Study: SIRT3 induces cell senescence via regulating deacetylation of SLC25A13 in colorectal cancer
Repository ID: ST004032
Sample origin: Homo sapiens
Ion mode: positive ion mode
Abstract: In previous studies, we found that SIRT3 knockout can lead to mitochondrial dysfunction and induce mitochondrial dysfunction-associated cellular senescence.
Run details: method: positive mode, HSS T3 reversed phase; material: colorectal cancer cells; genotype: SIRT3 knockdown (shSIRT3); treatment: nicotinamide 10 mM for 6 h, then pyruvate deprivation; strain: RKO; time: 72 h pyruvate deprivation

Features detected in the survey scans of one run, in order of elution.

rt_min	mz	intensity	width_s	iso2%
8.02	447.182	5.1e6	3	-
8.02	240.093	4.8e6	4	-
8.02	253.092	4.7e6	3	-
8.02	356.118	4.1e6	4	-
8.02	485.233	3.9e6	3	-
8.02	278.611	3.8e6	4	-
8.02	400.144	3.6e6	4	-
8.02	222.111	3.1e6	4	-
8.02	362.100	3.1e6	4	-
8.02	371.602	3.1e6	4	-
8.02	233.050	3.0e6	5	-
8.02	364.063	2.9e6	4	-
8.02	330.058	2.8e6	3	-
8.02	238.083	2.7e6	3	-
8.02	119.035	2.5e6	3	-
8.02	355.092	2.5e6	4	-
8.02	364.115	2.4e6	4	-
8.02	270.083	2.2e6	3	-
8.02	114.055	2.1e6	10	-
8.02	465.093	2.1e6	3	-
8.02	259.100	2.1e6	4	-
8.02	314.089	2.1e6	3	-
8.02	348.068	2.0e6	4	-
8.02	251.615	2.0e6	3	-
8.02	283.654	1.9e6	4	-
8.02	378.079	1.8e6	4	-
8.02	267.144	1.7e6	4	-
8.02	731.279	1.6e6	4	-
8.02	307.121	1.5e6	3	-
8.02	342.164	1.4e6	3	-
8.02	133.049	1.3e6	5	-
8.02	401.212	1.3e6	3	-
8.02	335.094	1.3e6	4	-
8.02	601.242	1.3e6	4	-
8.02	745.197	1.2e6	3	-
8.02	777.159	1.1e6	3	-
8.02	376.100	1.1e6	4	-
8.02	182.080	1.1e6	6	-
8.02	179.128	1.1e6	3	-
8.02	108.081	9.3e5	5	-
8.02	213.122	9.0e5	6	-
8.02	479.178	8.9e5	3	-
8.02	126.066	8.9e5	4	-
8.02	430.227	8.8e5	5	-
8.02	466.110	8.4e5	4	-
8.02	225.122	8.4e5	4	-
8.02	613.155	8.0e5	4	-
8.02	653.108	4.2e5	3	-
8.03	262.164	4.2e6	3	-
8.03	472.238	3.5e6	3	-
8.03	593.245	2.2e6	5	-
8.03	435.152	1.7e6	3	-
8.03	581.203	1.5e6	3	-
8.03	264.143	1.4e6	4	-
8.03	305.079	1.4e6	4	-
8.03	253.117	1.3e6	7	-
8.03	499.113	1.3e6	3	-
8.03	150.077	1.3e6	5	-
8.03	326.144	1.2e6	3	-
8.03	371.190	1.1e6	3	-
8.03	243.133	1.1e6	4	-
8.03	341.180	1.0e6	3	-
8.03	257.112	1.0e6	6	-
8.03	464.079	9.0e5	3	-
8.03	469.103	9.0e5	3	-
8.03	233.654	8.5e5	3	-
8.03	236.057	8.4e5	3	-
8.03	241.073	8.3e5	5	-
8.03	556.215	7.7e5	3	-
8.05	132.101	3.9e6	6	-
8.05	297.107	2.7e6	3	-
8.05	566.192	2.6e6	3	-
8.05	220.063	2.0e6	3	-
8.05	215.138	1.9e6	4	-
8.05	217.154	1.7e6	3	-
8.05	351.039	1.6e6	4	-
8.05	476.186	1.6e6	3	-
8.05	151.096	1.6e6	5	-
8.05	349.053	1.5e6	5	-
8.05	86.097	1.4e6	6	-
8.05	373.206	1.3e6	4	-
8.05	207.638	1.2e6	4	-
8.05	390.185	1.0e6	3	-
8.05	218.138	1.0e6	5	-
8.05	100.510	9.6e5	3	-
8.05	330.164	9.2e5	5	-
8.05	481.103	8.4e5	4	-
8.05	296.123	8.3e5	3	-
8.05	356.100	6.3e5	4	-
8.05	378.610	6.1e5	4	-
8.05	136.014	5.6e5	7	-
8.06	272.159	5.5e6	4	-
8.06	434.121	4.9e6	3	-
8.06	378.131	4.2e6	4	-
8.06	122.096	4.1e6	4	-
8.06	493.105	3.4e6	4	-
8.06	261.143	2.6e6	4	-
8.06	172.060	2.5e6	5	-
8.06	322.105	2.2e6	3	-
8.06	267.126	2.2e6	3	-
8.06	533.152	2.2e6	3	-
8.06	276.100	2.1e6	3	-
8.06	138.091	1.9e6	3	-
8.06	568.136	1.8e6	4	-
8.06	286.600	1.8e6	4	-
8.06	368.143	1.6e6	6	-
8.06	480.120	1.4e6	3	-
8.06	563.552	1.4e6	3	-
8.06	367.196	1.1e6	4	-
8.06	422.120	1.1e6	8	-
8.06	667.166	1.0e6	4	-
8.06	247.164	8.3e5	3	-
8.06	255.133	6.5e5	4	-
8.06	357.211	6.2e5	6	-
8.06	351.119	5.1e5	4	-
8.07	80.050	5.5e6	130	-
8.07	220.080	4.4e6	4	-
8.07	664.168	3.1e6	3	-
8.07	378.061	2.7e6	3	-
8.07	485.356	1.8e6	6	-
8.07	270.167	1.7e6	3	-
8.07	288.619	1.2e6	3	-
8.07	493.194	1.1e6	3	-
8.07	408.104	1.0e6	3	-
8.07	151.061	9.4e5	4	-
8.07	283.599	8.6e5	3	-
8.07	387.185	7.4e5	4	-
8.07	316.185	6.9e5	5	-
8.07	188.091	5.0e5	16	-
8.09	154.060	4.3e6	4	-
8.09	158.080	3.4e6	4	-
8.09	112.050	3.1e6	4	-
8.09	250.127	3.0e6	3	-
8.09	204.086	2.3e6	6	-
8.09	140.070	2.1e6	5	-
8.09	117.054	2.0e6	4	-
8.09	81.034	1.8e6	3	-
8.09	204.122	1.6e6	5	-
8.09	267.107	1.5e6	3	-
8.09	138.054	1.3e6	4	-
8.09	498.266	1.2e6	3	-
8.09	491.142	9.0e5	4	-
8.09	215.047	6.3e5	5	-
8.10	384.113	5.4e6	3	-
8.10	95.049	4.9e6	3	-
8.10	256.849	4.2e6	4	-
8.10	121.078	3.8e6	3	-
8.10	77.039	3.7e6	3	-
8.10	79.054	3.7e6	3	-
8.10	93.070	3.7e6	6	-
8.10	219.133	2.4e6	3	-
8.10	105.070	1.9e6	3	-
8.10	102.046	1.9e6	3	-
8.10	384.770	1.9e6	5	-
8.10	336.154	1.4e6	3	-
8.10	498.015	1.3e6	3	-
8.10	119.073	1.3e6	3	-
8.10	221.169	1.3e6	4	-
8.10	264.100	1.0e6	4	-
8.10	379.142	1.0e6	8	-
8.10	483.119	9.1e5	3	-
8.10	311.123	6.0e5	5	-
8.10	286.076	3.8e5	5	-
8.12	740.352	5.0e6	4	-
8.12	578.300	4.8e6	4	-
8.12	328.137	3.2e6	4	-
8.12	82.065	3.2e6	182	-
8.12	454.153	3.1e6	4	-
8.12	192.137	2.4e6	3	-
8.12	96.841	2.3e6	4	-
8.12	263.683	1.5e6	3	-
8.12	344.180	1.4e6	8	-
8.12	246.096	1.3e6	3	-
8.12	465.108	1.2e6	3	-
8.12	260.159	1.2e6	6	-
8.12	168.065	1.0e6	7	-
8.12	688.152	1.0e6	4	-
8.12	601.331	9.5e5	3	-
8.12	150.054	8.3e5	3	-
8.12	305.169	4.7e5	6	-
8.13	268.117	5.3e6	3	-
8.13	584.202	3.8e6	3	-
8.13	585.371	3.1e6	4	-
8.13	279.685	2.8e6	3	-
8.13	233.148	2.6e6	5	-
8.13	712.359	2.4e6	3	-
8.13	419.121	2.4e6	3	-
8.13	360.200	2.2e6	3	-
8.13	267.096	2.2e6	3	-
8.13	542.682	2.1e6	3	-
8.13	187.143	2.1e6	3	-
8.13	470.720	2.0e6	3	-
8.13	480.709	1.7e6	3	-
8.13	180.135	1.6e6	3	-
8.13	475.147	1.5e6	3	-
8.13	290.115	1.3e6	3	-
8.13	228.085	1.3e6	3	-
8.13	330.200	1.2e6	4	-
8.13	358.195	1.2e6	4	-
8.13	242.174	1.1e6	3	-
8.13	623.440	1.1e6	5	-
8.13	623.690	1.0e6	4	-
8.13	344.580	9.6e5	4	-
8.13	438.115	9.0e5	8	-
8.13	201.122	8.6e5	8	-
8.13	333.164	6.9e5	6	-
8.13	375.185	6.7e5	10	-
8.14	195.122	4.8e6	3	-
8.14	280.117	4.7e6	4	-
8.14	290.188	4.4e6	4	-
8.14	189.122	3.2e6	3	-
8.14	621.441	3.1e6	3	-
8.14	203.138	2.8e6	5	-
8.14	710.361	2.4e6	3	-
8.14	826.256	2.3e6	4	-
8.14	594.103	1.8e6	3	-
8.14	237.122	1.8e6	4	-
8.14	708.794	1.7e6	4	-
8.14	224.080	1.7e6	5	-
8.14	621.692	1.6e6	3	-
8.14	593.902	1.4e6	4	-
8.14	346.220	1.1e6	3	-
8.14	245.058	9.2e5	9	-
8.14	406.126	7.9e5	3	-
8.14	369.212	6.7e5	6	-
8.14	169.096	5.1e5	9	-
8.14	334.159	4.5e5	4	-
8.14	111.055	4.0e5	9	-
8.16	823.591	4.9e6	3	-
8.16	617.820	4.6e6	4	-
8.16	823.423	4.3e6	4	-
8.16	706.508	4.3e6	4	-
8.16	236.094	4.1e6	4	-
8.16	706.652	3.6e6	3	-
8.16	112.076	2.6e6	4	-
8.16	619.944	1.9e6	6	-
8.16	620.070	1.9e6	4	-
8.16	434.778	1.6e6	3	-
8.16	549.397	1.6e6	3	-
8.16	549.285	1.6e6	3	-
8.16	190.052	1.4e6	3	-
8.16	275.159	1.3e6	6	-
8.16	271.176	1.2e6	3	-
8.16	136.112	1.1e6	5	-
8.16	288.938	8.9e5	4	-
8.16	315.202	8.8e5	4	-
8.16	988.508	8.1e5	3	-
8.16	246.144	7.9e5	3	-
8.16	593.703	7.6e5	4	-
8.16	243.133	7.0e5	4	-
8.16	131.974	4.3e5	76	-
8.17	184.096	4.7e6	3	-
8.17	394.162	4.1e6	3	-
8.17	90.055	2.7e6	8	-
8.17	461.208	2.7e6	3	-
8.17	617.694	2.5e6	3	-
8.17	549.508	1.9e6	5	-
8.17	318.164	1.7e6	13	-
8.17	281.098	1.4e6	4	-
8.17	736.509	1.3e6	3	-
8.17	988.108	1.2e6	3	-
8.17	319.033	1.0e6	3	-
8.17	348.175	7.7e5	5	-
8.17	332.180	6.3e5	12	-
8.17	401.201	4.7e5	15	-
8.17	338.133	4.6e5	12	-
8.17	132.065	3.9e5	67	-
8.17	283.262	3.4e5	41	-
8.19	146.117	3.3e6	4	-
8.19	323.526	2.8e6	4	-
8.19	100.076	2.2e6	10	-
8.19	376.169	1.5e6	5	-
8.19	253.117	8.9e5	4	-
8.19	100.112	7.5e5	4	-
8.19	685.387	6.7e5	4	-
8.19	300.190	5.3e5	8	-
8.19	388.115	5.3e5	4	-
8.19	81.053	4.2e5	130	-
8.20	239.148	4.1e6	4	-
8.20	264.093	2.9e6	5	-
8.20	343.197	2.4e6	4	-
8.20	294.860	2.4e6	4	-
8.20	505.157	2.2e6	4	-
8.20	256.174	1.5e6	4	-
8.20	292.191	1.2e6	4	-
8.20	253.082	1.1e6	4	-
8.20	292.442	1.0e6	3	-
8.20	276.179	6.4e5	4	-
8.20	280.128	6.0e5	4	-
8.20	262.117	4.2e5	6	-
8.20	411.019	3.6e5	10	-
8.22	286.175	4.6e6	5	-
8.22	231.169	2.9e6	8	-
8.22	295.127	2.1e6	5	-
8.22	243.096	1.6e6	5	-
8.22	254.641	1.6e6	4	-
8.22	376.149	1.4e6	4	-
8.22	402.210	1.3e6	4	-
8.22	304.149	1.3e6	5	-
8.22	599.387	9.9e5	5	-
8.22	289.093	8.7e5	5	-
8.22	410.154	3.3e5	4	-
8.23	300.198	5.0e6	6	-
8.23	222.111	3.7e6	4	-
8.23	246.126	3.4e6	5	-
8.23	304.131	2.2e6	4	-
8.23	176.037	1.3e6	4	-
8.23	158.117	5.9e5	17	-
8.23	577.178	5.3e5	4	-
8.23	367.148	4.7e5	7	-
8.23	124.058	3.5e5	127	-
8.25	132.080	5.3e6	4	-
8.25	337.138	3.8e6	5	-
8.25	170.059	3.3e6	4	-
8.25	422.121	3.2e6	4	-
8.25	170.080	3.0e6	6	-
8.25	160.075	2.6e6	4	-
8.25	130.065	2.5e6	4	-
8.25	172.132	2.2e6	6	-
8.25	143.072	2.1e6	3	-
8.25	262.200	2.0e6	4	-
8.25	244.153	1.8e6	4	-
8.25	117.057	1.6e6	3	-
8.25	206.094	1.6e6	4	-
8.25	326.206	1.5e6	5	-
8.25	142.086	1.5e6	4	-
8.25	278.184	1.4e6	3	-
8.25	176.073	1.4e6	7	-
8.25	238.106	1.4e6	5	-
8.25	115.054	1.4e6	4	-
8.25	244.080	1.3e6	5	-
8.25	203.081	1.2e6	4	-
8.25	142.065	1.1e6	4	-
8.25	221.091	9.8e5	4	-
8.25	417.103	9.6e5	5	-
8.25	189.066	9.3e5	4	-
8.25	260.090	8.4e5	6	-
8.25	495.254	8.3e5	5	-
8.25	410.189	8.0e5	3	-
8.25	328.198	7.7e5	4	-
8.25	226.070	7.3e5	6	-
8.25	216.086	6.9e5	5	-
8.25	307.131	6.7e5	6	-
8.25	148.976	6.7e5	22	-
8.25	248.094	4.9e5	4	-
8.25	510.708	4.8e5	4	-
8.25	473.176	4.4e5	4	-
8.25	415.217	4.1e5	8	-
8.25	446.237	3.9e5	7	-
8.25	352.149	3.8e5	4	-
8.26	283.174	2.1e6	3	-
8.26	383.227	9.7e5	5	-
8.26	333.073	9.6e5	4	-
8.26	306.602	9.4e5	5	-
8.26	427.155	8.7e5	3	-
8.26	305.156	6.9e5	3	-
8.26	174.075	6.3e5	5	-
8.26	519.173	5.6e5	4	-
8.26	293.115	5.5e5	6	-
8.26	111.522	4.4e5	10	-
8.26	480.306	4.3e5	19	-
8.26	266.090	4.2e5	4	-
8.26	539.093	3.6e5	4	-
8.28	505.248	3.1e6	6	-
8.28	179.037	2.6e6	4	-
8.28	350.205	2.5e6	4	-
8.28	295.164	6.9e5	8	-
8.28	150.127	6.7e5	8	-
8.28	328.222	5.3e5	7	-
8.28	339.153	4.9e5	6	-
8.28	478.183	4.8e5	4	-
8.28	211.107	4.5e5	4	-
8.28	180.101	3.5e5	7	-
8.28	154.086	3.2e5	84	-
8.28	265.111	3.1e5	6	-
8.30	335.104	4.2e6	4	-
8.30	320.159	1.5e6	5	-
8.30	135.047	1.2e6	3	-
8.30	404.110	9.9e5	3	-
8.30	275.141	7.3e5	4	-
8.30	161.107	5.5e5	3	-
8.30	279.045	5.1e5	5	-
8.30	228.122	4.5e5	5	-
8.31	614.287	5.1e6	5	-
8.31	172.060	1.7e6	5	-
8.31	289.120	1.6e6	6	-
8.31	344.226	1.1e6	4	-
8.31	309.143	9.2e5	5	-
8.31	265.153	7.9e5	7	-
8.31	292.131	5.9e5	5	-
8.31	327.200	5.6e5	4	-
8.31	197.128	5.3e5	7	-
8.31	403.206	3.9e5	4	-
8.31	774.421	3.9e5	4	-
8.31	227.138	3.8e5	4	-
8.31	115.075	3.7e5	38	-
8.33	459.127	2.3e6	5	-
8.33	155.154	2.1e6	4	-
8.33	296.092	1.5e6	4	-
8.33	320.123	1.2e6	4	-
